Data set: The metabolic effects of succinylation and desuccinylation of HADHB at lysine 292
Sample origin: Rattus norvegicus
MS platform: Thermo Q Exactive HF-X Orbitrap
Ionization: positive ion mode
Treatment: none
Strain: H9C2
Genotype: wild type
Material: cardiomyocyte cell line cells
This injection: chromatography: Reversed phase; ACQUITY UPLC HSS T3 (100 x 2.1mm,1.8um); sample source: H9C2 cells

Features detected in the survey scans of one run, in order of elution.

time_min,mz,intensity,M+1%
2.96,149.0962,7.6e5,-
2.98,618.0695,9.4e6,-
2.98,262.1114,8.5e6,13
2.98,624.3272,4.2e6,-
2.98,618.4481,3.2e6,-
2.98,271.0770,2.2e6,-
2.98,313.1615,1.8e6,-
2.98,181.0687,1.3e6,-
2.98,549.8419,1.3e6,-
2.98,229.0272,9.2e5,-
2.99,618.0771,8.3e6,-
2.99,618.2011,6.9e6,-
2.99,549.5097,5.9e6,-
2.99,706.0837,4.4e6,-
2.99,617.6993,3.3e6,-
2.99,705.9429,3.3e6,-
2.99,706.3656,2.9e6,-
2.99,549.7312,2.4e6,-
2.99,263.0844,1.4e6,-
2.99,352.1861,1.2e6,-
2.99,369.3519,9.2e5,-
3.00,706.5153,2.2e6,-
3.00,552.7283,1.7e6,-
3.00,823.6001,1.3e6,-
3.00,409.1841,1.3e6,-
3.00,302.1467,1.1e6,-
3.00,528.4980,1.0e6,-
3.01,371.2269,3.2e6,-
3.01,144.1743,2.5e6,-
3.01,309.0563,2.0e6,-
3.01,549.1782,1.7e6,-
3.01,678.7843,1.7e6,-
3.01,475.9350,1.7e6,90
3.01,336.1920,1.1e6,-
3.01,479.7577,1.1e6,-
3.01,459.2598,7.9e5,-
3.03,549.3991,6.5e6,-
3.03,190.0891,6.2e6,-
3.03,393.2081,3.3e6,-
3.03,330.2375,2.4e6,-
